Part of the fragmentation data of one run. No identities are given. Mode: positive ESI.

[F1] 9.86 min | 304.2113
top (above 50% of base peak): 145.049,227.158,245.202 | high (20-50%): 125.143,143.118 | mid (5-20%): 103.097,144.126 | low (below 5%): 161.143,204.098,271.218,285.264,286.233

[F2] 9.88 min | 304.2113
top (above 50% of base peak): 145.035,227.143,245.157 | high (20-50%): 125.124,143.130 | mid (5-20%): 97.129,103.056,144.152 | low (below 5%): 161.146,204.094,272.164,285.072,286.192

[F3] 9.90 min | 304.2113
top (above 50% of base peak): 145.046,227.158,245.185 | high (20-50%): 125.130,143.143 | mid (5-20%): 103.104,144.168,286.214 | low (below 5%): 204.093,258.177,259.238,260.196,271.218,272.181,285.281

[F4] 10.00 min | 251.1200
top (above 50% of base peak): 223.016 | mid (5-20%): 204.977,219.022,233.162 | low (below 5%): 190.987,193.077,206.993,209.022

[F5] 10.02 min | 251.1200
top (above 50% of base peak): 222.994 | mid (5-20%): 191.022,205.019,207.014,219.017,233.104 | low (below 5%): 158.137,209.105

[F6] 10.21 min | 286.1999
top (above 50% of base peak): 227.177 | high (20-50%): 85.073 | mid (5-20%): 125.146 | low (below 5%): 143.187,144.102

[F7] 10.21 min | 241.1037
top (above 50% of base peak): 209.080,223.123 | high (20-50%): 131.176,213.034,222.185 | mid (5-20%): 128.955,152.061,155.057,167.167,173.158,181.136,183.154,185.210,194.100,195.140,196.250,197.030,198.161,199.145,205.211,208.207,210.217,211.163,212.209,224.074,225.203,226.149,227.142

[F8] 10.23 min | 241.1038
top (above 50% of base peak): 180.037,209.077,222.121,223.193 | high (20-50%): 131.106,179.069,181.085,194.086,195.028,197.039,213.129 | mid (5-20%): 152.062,155.140,171.167,184.993,193.164,196.075,198.134,199.106,205.169,208.080,211.029,224.130,225.160,226.103 | low (below 5%): 178.040,183.209,212.181

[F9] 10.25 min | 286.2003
top (above 50% of base peak): 227.157 | high (20-50%): 85.043 | mid (5-20%): 125.117 | low (below 5%): 97.118,143.122,144.152,227.818

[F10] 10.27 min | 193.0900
top (above 50% of base peak): 165.070 | high (20-50%): 147.098,149.105,151.045,175.121 | mid (5-20%): 91.100,93.129,107.133,119.138,121.124,129.121,133.078,161.132 | low (below 5%): 109.147,123.109,131.168,137.049,148.095,150.108,157.190,163.093,166.036

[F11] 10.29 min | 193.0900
top (above 50% of base peak): 165.088,175.083 | high (20-50%): 147.096,149.101,151.074 | mid (5-20%): 107.112,121.125,131.082,133.127,161.066 | low (below 5%): 129.123,148.069,150.126,157.063,166.123,176.117,178.153

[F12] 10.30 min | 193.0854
top (above 50% of base peak): 165.027,175.070 | high (20-50%): 147.042,149.090,151.059 | mid (5-20%): 93.114,105.067,107.110,119.078,121.079,133.157,161.031 | low (below 5%): 79.058,123.053,129.080,131.160,137.152,139.103,148.119,157.068,166.052,176.065

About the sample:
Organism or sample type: Homo sapiens
Acquired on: LTQ Orbitrap Velos (Thermo Scientific)
This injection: material: maternal plasma
Data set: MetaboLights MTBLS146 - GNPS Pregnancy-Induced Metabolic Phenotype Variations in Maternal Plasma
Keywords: Homo sapiens
